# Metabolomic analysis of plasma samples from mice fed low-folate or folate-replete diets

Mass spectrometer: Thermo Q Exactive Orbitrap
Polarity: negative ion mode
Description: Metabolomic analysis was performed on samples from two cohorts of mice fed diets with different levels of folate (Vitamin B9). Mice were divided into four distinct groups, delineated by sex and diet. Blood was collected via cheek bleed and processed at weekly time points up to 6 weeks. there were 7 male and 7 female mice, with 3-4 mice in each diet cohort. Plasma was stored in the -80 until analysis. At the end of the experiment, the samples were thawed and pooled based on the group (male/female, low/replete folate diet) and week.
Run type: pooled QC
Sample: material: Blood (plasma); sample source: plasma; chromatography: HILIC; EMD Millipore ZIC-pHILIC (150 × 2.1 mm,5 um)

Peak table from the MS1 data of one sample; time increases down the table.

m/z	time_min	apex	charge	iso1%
214.833	17.05	3.8e4	-	-
79.957	17.07	2.4e4	-	-
222.916	17.09	1.1e5	-	-
460.848	17.09	2.3e4	-	-
132.868	17.12	3.1e4	-	-
154.960	17.14	7.6e4	-	-
180.959	17.24	1.0e5	-	-
320.897	17.26	8.2e4	-	-
121.030	17.30	2.4e5	-	-
254.920	17.34	7.8e4	-	-
232.937	17.34	2.8e4	-	-
336.869	17.36	4.5e4	-	-
436.829	17.36	3.6e4	-	-
204.914	17.38	1.4e5	-	-
354.880	17.38	5.1e4	-	-
194.953	17.44	3.7e4	-	-
246.930	17.48	9.1e4	-	-
114.936	17.48	5.6e4	-	-
260.929	17.48	3.3e4	-	-
80.965	17.50	2.4e5	-	-
360.889	17.50	3.8e4	-	-
172.970	17.56	6.4e4	-	-
120.997	17.58	2.8e4	-	-
312.012	17.60	7.8e4	-	-
79.957	17.64	2.2e4	-	-
244.906	17.66	1.4e5	-	-
262.908	17.66	7.7e4	-	-
376.862	17.68	5.8e4	-	-
178.935	17.68	4.5e4	-	-
94.984	17.68	2.2e4	-	-
294.912	17.70	2.6e4	-	-
323.875	17.70	2.3e4	-	-
310.878	17.74	1.3e5	-	-
377.984	17.74	6.3e4	-	-
417.977	17.74	4.7e4	-	-
352.895	17.74	2.6e4	-	-
350.871	17.76	9.2e4	-	-
328.880	17.76	5.7e4	-	-
482.825	17.76	3.8e4	-	-
483.948	17.76	3.7e4	-	-
434.844	17.76	3.0e4	-	-
343.872	17.76	3.0e4	-	-
512.834	17.76	3.0e4	-	-
396.854	17.76	2.8e4	-	-
426.861	17.76	2.5e4	-	-
282.912	17.76	2.3e4	-	-
416.843	17.78	8.9e4	-	-
456.836	17.78	6.4e4	-	-
434.857	17.78	6.4e4	-	-
364.874	17.78	5.4e4	-	-
394.852	17.78	5.2e4	-	-
291.896	17.78	5.0e4	-	-
474.849	17.78	4.0e4	-	-
311.892	17.78	3.9e4	-	-
589.913	17.78	2.8e4	-	-
534.817	17.78	2.4e4	-	-
523.941	17.78	2.2e4	-	-
629.908	17.78	2.2e4	-	-
384.877	17.80	1.1e5	-	-
417.863	17.80	6.2e4	1	42
540.821	17.80	5.7e4	-	-
331.895	17.80	5.2e4	-	-
840.707	17.80	4.6e4	-	-
344.878	17.80	4.6e4	-	-
522.806	17.80	4.5e4	-	-
397.860	17.80	4.2e4	-	-
646.788	17.80	4.1e4	-	-
628.774	17.80	3.9e4	-	-
336.890	17.80	3.7e4	-	-
515.832	17.80	3.6e4	-	-
356.886	17.80	3.6e4	-	-
375.870	17.80	3.5e4	-	-
523.822	17.80	3.1e4	-	-
488.830	17.80	2.9e4	-	-
495.836	17.80	2.9e4	-	-
576.806	17.80	2.9e4	-	-
562.801	17.80	2.8e4	-	-
391.869	17.80	2.7e4	-	-
734.739	17.80	2.3e4	-	-
470.841	17.80	2.3e4	-	-
408.856	17.82	6.7e4	-	-
355.873	17.82	4.4e4	-	-
351.891	17.82	4.3e4	-	-
373.887	17.82	4.1e4	-	-
205.833	17.82	4.0e4	-	-
640.783	17.82	3.9e4	-	-
450.843	17.82	3.7e4	-	-
303.903	17.82	3.5e4	-	-
620.787	17.82	3.5e4	-	-
409.868	17.82	3.4e4	-	-
673.771	17.82	3.2e4	-	-
462.850	17.82	2.4e4	-	-
125.900	17.84	9.7e4	-	-
799.732	17.84	4.9e4	-	-
693.767	17.84	4.3e4	-	-
548.817	17.84	3.3e4	-	-
568.815	17.84	2.3e4	-	-
772.750	17.86	7.8e4	-	-
852.720	17.86	6.4e4	-	-
788.741	17.86	5.7e4	-	-
735.757	17.86	5.2e4	-	-
746.751	17.86	4.2e4	-	-
843.387	17.86	3.7e4	-	-
203.835	17.86	3.6e4	-	-
726.752	17.86	3.4e4	-	-
794.732	17.86	2.9e4	-	-
556.807	17.86	2.7e4	-	-
94.984	17.86	2.6e4	-	-
914.702	17.86	2.6e4	-	-
950.693	17.88	1.2e5	1	22
633.297	17.88	7.5e4	-	-
127.898	17.88	5.1e4	-	-
754.757	17.88	5.1e4	-	-
866.721	17.88	4.5e4	-	-
894.705	17.88	4.1e4	-	-
219.172	17.88	3.4e4	-	-
79.865	17.88	2.9e4	-	-
103.414	17.88	2.6e4	-	-
849.714	17.88	2.5e4	-	-
895.374	17.90	1.6e5	-	-
82.975	17.90	1.0e5	-	-
613.301	17.90	9.6e4	-	-
970.689	17.90	8.5e4	-	-
125.900	17.90	8.1e4	-	-
898.211	17.90	6.7e4	-	-
874.052	17.90	5.6e4	-	-
760.757	17.90	3.6e4	-	-
754.422	17.92	7.7e4	-	-
732.430	17.92	4.6e4	-	-
719.433	17.92	2.8e4	-	-
739.262	17.94	9.4e4	2	62
845.230	17.94	9.3e4	-	-
803.074	17.94	9.0e4	-	-
91.639	17.94	6.6e4	-	-
792.746	17.94	6.6e4	-	-
931.027	17.94	6.1e4	-	-
860.720	17.94	5.5e4	-	-
931.196	17.94	4.4e4	-	-
768.087	17.94	4.0e4	-	-
633.798	17.94	3.6e4	-	-
103.413	17.94	3.3e4	-	-
73.978	17.94	2.4e4	-	-
838.063	17.96	2.3e5	-	-
115.077	17.96	2.1e5	-	-
860.053	17.96	2.1e5	-	-
772.250	17.96	1.3e5	-	-
825.064	17.96	9.7e4	3	96
122.962	17.96	9.7e4	-	-
878.215	17.96	8.3e4	-	-
944.027	17.96	8.3e4	-	-
838.730	17.96	6.3e4	-	-
896.042	17.96	4.6e4	-	-
100.989	17.96	3.9e4	-	-
909.372	17.96	3.5e4	-	-
82.975	17.98	2.0e5	-	-
442.866	17.98	1.1e5	-	-
141.982	17.98	9.2e4	-	-
167.961	17.98	8.1e4	-	-
979.347	17.98	7.8e4	-	-
343.898	17.98	3.2e4	-	-
92.022	17.98	2.9e4	-	-
652.792	18.00	2.0e5	-	-
310.936	18.00	1.9e5	-	-
182.989	18.00	1.6e5	-	-
171.961	18.00	1.4e5	-	-
277.925	18.00	1.3e5	-	-
294.897	18.00	1.1e5	-	-
114.936	18.00	8.9e4	-	-
162.904	18.00	7.7e4	-	-
237.933	18.00	7.1e4	-	-
142.983	18.00	7.1e4	-	-
99.007	18.00	6.1e4	-	-
296.920	18.00	5.9e4	-	-
362.892	18.00	5.3e4	-	-
162.949	18.00	4.7e4	-	-
156.955	18.00	4.3e4	-	-
908.709	18.02	1.9e5	-	-
767.419	18.02	1.7e5	-	-
526.829	18.02	1.6e5	-	-
376.908	18.02	1.5e5	-	-
864.724	18.02	1.4e5	-	-
256.927	18.02	1.1e5	-	-
983.678	18.02	1.0e5	-	-
295.406	18.02	1.0e5	-	-
91.640	18.02	7.4e4	-	-
125.900	18.02	6.2e4	-	-
100.002	18.02	5.6e4	-	-
951.194	18.02	5.4e4	-	-
180.927	18.02	4.5e4	-	-
306.922	18.02	4.2e4	-	-
402.885	18.02	3.1e4	-	-
180.971	18.02	2.8e4	-	-
82.087	18.02	2.4e4	-	-
82.975	18.04	2.5e5	-	-
754.088	18.04	2.4e5	-	-
897.710	18.04	2.3e5	1	20
368.385	18.04	2.2e5	2	59
484.851	18.04	1.9e5	-	-
416.900	18.04	1.3e5	-	-
190.956	18.04	1.1e5	-	-
758.759	18.04	1.1e5	-	-
480.854	18.04	8.0e4	-	-
767.753	18.04	7.6e4	-	-
560.318	18.04	7.2e4	2	80
482.872	18.04	6.2e4	-	-
124.002	18.04	6.2e4	-	-
240.950	18.04	4.2e4	-	-
303.910	18.04	3.7e4	-	-
158.989	18.04	3.7e4	-	-
356.905	18.04	3.6e4	-	-
83.726	18.04	3.0e4	-	-
154.088	18.04	2.7e4	-	-
348.388	18.06	2.4e5	2	51
401.370	18.06	2.2e5	-	-
134.973	18.06	1.4e5	-	-
124.972	18.06	1.4e5	-	-
825.232	18.06	1.1e5	-	-
803.407	18.06	7.2e4	-	-
580.314	18.06	6.7e4	2	84
878.714	18.06	6.6e4	-	-
372.895	18.06	6.6e4	-	-
164.978	18.06	5.8e4	-	-
654.790	18.06	4.7e4	-	-
185.976	18.06	4.3e4	-	-
114.056	18.06	3.8e4	-	-
113.061	18.06	3.7e4	-	-
91.638	18.06	3.4e4	-	-
732.095	18.08	1.9e5	-	-
453.851	18.08	1.8e5	-	-
122.963	18.08	1.3e5	-	-
507.836	18.08	1.2e5	-	-
719.266	18.08	1.0e5	-	-
200.958	18.08	8.2e4	-	-
508.837	18.08	7.6e4	-	-
162.906	18.08	6.5e4	-	-
826.734	18.08	6.0e4	-	-
262.908	18.08	5.9e4	-	-
228.842	18.08	5.6e4	-	-
719.099	18.08	5.2e4	-	-
122.932	18.08	5.1e4	-	-
79.865	18.08	4.4e4	-	-
344.878	18.08	4.0e4	-	-
168.962	18.08	4.0e4	-	-
70.313	18.08	2.4e4	-	-
123.971	18.10	1.8e5	-	-
683.444	18.10	1.5e5	-	-
909.039	18.10	1.0e5	-	-
266.930	18.10	7.4e4	-	-
739.763	18.10	7.0e4	-	-
754.755	18.10	6.4e4	-	-
666.783	18.10	5.6e4	-	-
229.021	18.10	4.9e4	-	-
648.121	18.10	4.2e4	-	-
85.752	18.10	2.4e4	-	-
789.743	18.12	1.1e5	-	-
208.955	18.12	8.2e4	-	-
686.782	18.12	5.4e4	-	-
417.977	18.12	2.7e4	-	-
792.246	18.14	9.2e4	-	-
790.077	18.14	6.0e4	-	-
894.705	18.14	3.7e4	-	-
873.384	18.16	2.0e5	-	-
895.707	18.16	9.7e4	-	-
873.717	18.16	7.9e4	-	-
114.936	18.16	6.8e4	-	-
633.798	18.16	4.4e4	-	-
134.986	18.16	4.0e4	-	-
125.900	18.17	1.2e5	-	-
666.283	18.17	9.8e4	-	-
686.281	18.17	9.7e4	-	-
696.775	18.17	8.4e4	-	-
860.387	18.17	8.3e4	-	-
966.017	18.17	8.2e4	-	-
909.372	18.17	4.5e4	-	-
957.188	18.17	4.3e4	-	-
800.731	18.17	3.4e4	-	-
111.045	18.17	2.4e4	-	-
931.198	18.19	7.2e4	-	-
788.741	18.19	4.1e4	-	-
905.696	18.19	3.1e4	-	-
732.762	18.19	3.0e4	-	-
958.684	18.19	3.0e4	-	-
694.767	18.19	2.3e4	-	-
495.836	18.19	2.3e4	-	-
145.051	18.19	2.2e4	-	-
852.717	18.21	5.6e4	-	-
719.433	18.21	3.2e4	-	-
942.704	18.21	2.2e4	-	-
784.085	18.23	4.5e4	-	-
843.387	18.23	2.9e4	-	-
830.053	18.23	2.7e4	-	-
629.789	18.23	2.2e4	-	-
710.779	18.25	9.6e4	-	-
836.743	18.25	7.4e4	-	-
799.732	18.25	7.4e4	-	-
869.728	18.25	5.3e4	-	-
868.060	18.25	5.2e4	-	-
889.724	18.25	4.7e4	3	91
819.406	18.25	4.4e4	-	-
748.763	18.25	4.3e4	-	-
794.733	18.25	3.0e4	-	-
854.728	18.25	2.8e4	-	-
397.860	18.25	2.4e4	-	-
783.758	18.27	1.2e5	-	-
551.828	18.27	9.9e4	-	-
730.775	18.27	7.7e4	-	-
763.763	18.27	7.3e4	-	-
816.744	18.27	7.2e4	-	-
746.749	18.27	5.7e4	-	-
797.415	18.27	4.8e4	-	-
693.766	18.27	4.7e4	-	-
832.714	18.27	3.6e4	-	-
762.094	18.27	3.3e4	-	-
885.699	18.27	2.4e4	-	-
116.960	18.29	1.9e5	-	-
339.900	18.29	1.9e5	-	-
808.758	18.29	1.5e5	-	-
604.811	18.29	9.4e4	-	-
677.793	18.29	9.0e4	-	-
624.809	18.29	9.0e4	-	-
914.723	18.29	8.2e4	-	-
657.795	18.29	7.1e4	-	-
571.826	18.29	6.4e4	-	-
384.877	18.29	5.8e4	-	-
779.735	18.29	5.3e4	-	-
673.771	18.29	5.0e4	-	-
587.799	18.29	4.3e4	-	-
518.842	18.29	4.1e4	-	-
211.958	18.29	3.2e4	-	-
393.384	18.29	2.8e4	2	59
605.312	18.29	2.8e4	-	-
392.882	18.31	2.1e5	1	8
359.896	18.31	1.9e5	-	-
424.888	18.31	1.7e5	-	-
596.825	18.31	1.4e5	-	-
490.859	18.31	1.1e5	-	-
375.870	18.31	9.2e4	-	-
840.707	18.31	8.7e4	-	-
530.852	18.31	7.8e4	-	-
286.917	18.31	7.8e4	-	-
620.787	18.31	6.8e4	-	-
702.792	18.31	6.7e4	-	-
726.750	18.31	5.0e4	-	-
543.841	18.31	4.8e4	-	-
946.671	18.31	4.1e4	-	-
669.804	18.31	3.9e4	-	-
775.771	18.31	3.8e4	-	-
649.808	18.31	3.6e4	-	-
616.823	18.31	3.6e4	-	-
445.864	18.31	3.3e4	-	-
722.788	18.31	2.7e4	-	-
668.766	18.31	2.6e4	-	-
392.382	18.31	2.5e4	-	-
383.894	18.31	2.5e4	-	-
318.923	18.33	2.5e5	-	-
278.930	18.33	2.0e5	-	-
138.942	18.33	1.7e5	-	-
408.856	18.33	1.4e5	1	17
355.874	18.33	1.2e5	-	-
562.801	18.33	7.3e4	-	-
296.941	18.33	5.4e4	-	-
640.783	18.33	5.0e4	-	-
580.851	18.33	4.9e4	-	-
567.804	18.33	4.4e4	-	-
898.750	18.33	3.7e4	-	-
461.838	18.33	3.4e4	-	-
563.839	18.33	3.2e4	-	-
317.922	18.33	2.3e4	-	-
376.890	18.33	2.2e4	-	-
628.774	18.36	9.7e4	-	-
252.951	18.36	8.2e4	-	-
368.921	18.36	7.4e4	-	-
302.949	18.36	6.8e4	-	-
351.909	18.36	6.5e4	-	-
331.913	18.36	4.4e4	-	-
474.886	18.36	4.0e4	-	-
648.769	18.36	3.3e4	-	-
106.994	18.36	2.4e4	-	-
456.835	18.38	1.7e5	-	-
522.807	18.38	1.1e5	-	-
194.906	18.38	1.0e5	-	-
408.914	18.38	5.6e4	-	-
125.005	18.38	5.0e4	-	-
792.783	18.38	4.2e4	-	-
514.878	18.38	3.2e4	-	-
363.861	18.38	3.2e4	-	-
469.825	18.38	2.9e4	-	-
701.754	18.38	2.7e4	-	-
734.739	18.40	5.6e4	-	-
262.956	18.40	4.9e4	-	-
856.679	18.40	4.0e4	-	-
575.791	18.40	2.9e4	-	-
603.774	18.40	2.7e4	-	-
656.756	18.40	2.6e4	-	-
962.644	18.40	2.6e4	-	-
681.758	18.40	2.5e4	-	-
145.986	18.40	2.4e4	-	-
196.985	18.42	6.5e4	-	-
750.715	18.42	3.9e4	-	-
477.812	18.42	3.0e4	-	-
